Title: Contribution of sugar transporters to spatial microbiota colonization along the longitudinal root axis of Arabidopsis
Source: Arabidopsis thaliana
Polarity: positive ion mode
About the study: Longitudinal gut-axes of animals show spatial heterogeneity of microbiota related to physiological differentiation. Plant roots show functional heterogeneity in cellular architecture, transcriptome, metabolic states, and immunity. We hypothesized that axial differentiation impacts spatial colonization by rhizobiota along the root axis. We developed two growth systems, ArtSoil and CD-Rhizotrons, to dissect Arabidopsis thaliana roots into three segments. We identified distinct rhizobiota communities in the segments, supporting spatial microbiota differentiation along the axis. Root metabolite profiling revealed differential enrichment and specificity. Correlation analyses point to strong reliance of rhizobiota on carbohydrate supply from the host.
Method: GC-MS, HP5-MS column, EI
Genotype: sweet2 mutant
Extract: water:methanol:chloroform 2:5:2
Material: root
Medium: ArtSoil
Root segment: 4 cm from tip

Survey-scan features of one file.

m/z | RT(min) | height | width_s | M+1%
128.0 | 14.29 | 2.2e3 | 3 | -
362.1 | 14.29 | 2.1e3 | 2 | -
192.0 | 14.29 | 2.1e3 | 3 | -
273.0 | 14.29 | 2.0e3 | 2 | -
215.0 | 14.29 | 3.2e3 | 2 | -
200.0 | 14.29 | 3.1e3 | 2 | -
229.0 | 14.29 | 2.8e3 | 2 | -
113.0 | 14.29 | 2.4e3 | 3 | -
286.0 | 14.29 | 2.1e3 | 2 | -
169.0 | 14.29 | 2.1e3 | 3 | -
285.1 | 14.30 | 5.3e3 | 2 | -
259.0 | 14.30 | 2.3e3 | 3 | -
275.0 | 14.33 | 2.4e3 | 3 | -
308.2 | 14.34 | 6.2e3 | 2 | 27
279.1 | 14.36 | 3.5e3 | 2 | 27
264.1 | 14.37 | 1.0e4 | 2 | 31
281.0 | 14.39 | 8.8e3 | 2 | 26
355.0 | 14.39 | 2.2e3 | 2 | -
295.1 | 14.39 | 8.7e3 | 1 | 31
369.1 | 14.39 | 3.7e3 | 1 | 38
208.0 | 14.39 | 2.6e3 | 3 | -
159.1 | 14.39 | 2.5e3 | 2 | -
219.1 | 14.39 | 5.4e3 | 2 | -
242.0 | 14.39 | 5.1e3 | 2 | -
243.1 | 14.39 | 4.2e3 | 2 | -
175.0 | 14.39 | 3.8e3 | 2 | -
270.0 | 14.39 | 2.4e3 | 2 | -
335.1 | 14.40 | 7.0e3 | 2 | 30
271.1 | 14.40 | 3.2e3 | 2 | -
277.1 | 14.40 | 2.3e3 | 2 | -
347.1 | 14.40 | 2.1e3 | 2 | -
308.1 | 14.40 | 2.4e3 | 2 | -
307.1 | 14.41 | 6.6e3 | 2 | -
345.1 | 14.42 | 2.6e3 | 3 | -
327.0 | 14.43 | 6.6e3 | 2 | 34
405.1 | 14.43 | 5.8e3 | 2 | 38
156.0 | 14.44 | 5.9e3 | 2 | -
84.0 | 14.44 | 4.2e3 | 2 | -
128.0 | 14.44 | 2.3e3 | 3 | -
130.0 | 14.44 | 1.1e4 | 2 | -
227.1 | 14.44 | 6.4e3 | 2 | -
202.1 | 14.44 | 3.5e3 | 1 | -
155.0 | 14.44 | 2.5e3 | 4 | -
170.0 | 14.44 | 2.4e3 | 4 | -
187.0 | 14.45 | 2.0e3 | 2 | -
345.1 | 14.47 | 3.1e3 | 2 | -
259.0 | 14.47 | 2.5e3 | 2 | -
218.1 | 14.48 | 1.7e4 | 2 | -
243.1 | 14.48 | 8.4e3 | 2 | 29
169.0 | 14.48 | 6.7e3 | 2 | -
271.1 | 14.48 | 6.0e3 | 2 | 28
241.1 | 14.48 | 5.8e3 | 2 | -
203.0 | 14.48 | 4.6e3 | 2 | -
467.2 | 14.48 | 2.9e3 | 1 | 39
333.1 | 14.48 | 2.7e3 | 2 | -
242.0 | 14.48 | 2.4e3 | 2 | -
254.0 | 14.48 | 2.2e3 | 2 | -
220.0 | 14.48 | 2.1e3 | 2 | -
435.1 | 14.48 | 2.1e3 | 1 | 30
347.1 | 14.48 | 2.1e3 | 2 | -
319.1 | 14.48 | 6.2e3 | 2 | 31
331.1 | 14.48 | 5.8e3 | 2 | -
317.1 | 14.48 | 3.6e3 | 3 | -
305.1 | 14.48 | 3.4e3 | 2 | -
332.1 | 14.48 | 3.3e3 | 2 | -
257.0 | 14.48 | 3.1e3 | 2 | -
215.1 | 14.48 | 2.8e3 | 2 | -
233.0 | 14.48 | 2.3e3 | 2 | -
318.1 | 14.48 | 2.3e3 | 3 | -
344.1 | 14.48 | 2.0e3 | 1 | -
231.1 | 14.48 | 4.0e3 | 5 | -
179.0 | 14.48 | 3.5e3 | 2 | -
157.0 | 14.50 | 1.5e4 | 2 | 17
316.1 | 14.51 | 1.2e4 | 2 | -
245.1 | 14.51 | 6.6e3 | 3 | -
288.1 | 14.51 | 2.3e3 | 3 | -
246.1 | 14.51 | 2.7e3 | 3 | -
172.1 | 14.53 | 3.8e3 | 4 | -
202.0 | 14.53 | 2.0e3 | 3 | -
263.1 | 14.53 | 2.8e3 | 2 | -
277.1 | 14.53 | 9.1e3 | 3 | -
364.2 | 14.53 | 6.6e3 | 2 | -
278.1 | 14.53 | 3.4e3 | 2 | -
291.0 | 14.53 | 2.3e3 | 2 | -
335.1 | 14.54 | 4.0e3 | 2 | -
247.1 | 14.59 | 1.9e4 | 2 | 23
305.1 | 14.59 | 1.6e4 | 2 | -
221.1 | 14.59 | 7.3e3 | 2 | -
89.0 | 14.59 | 6.8e3 | 3 | -
306.1 | 14.59 | 6.1e3 | 2 | -
435.2 | 14.59 | 5.6e3 | 2 | 33
169.0 | 14.59 | 3.9e3 | 2 | -
375.1 | 14.59 | 3.8e3 | 2 | -
345.1 | 14.59 | 3.5e3 | 2 | -
163.0 | 14.59 | 3.4e3 | 2 | 20
129.0 | 14.59 | 1.7e4 | 2 | -
220.1 | 14.59 | 1.3e4 | 2 | -
229.1 | 14.59 | 8.7e3 | 2 | -
365.2 | 14.59 | 8.4e3 | 2 | 31
301.1 | 14.59 | 4.0e3 | 2 | -
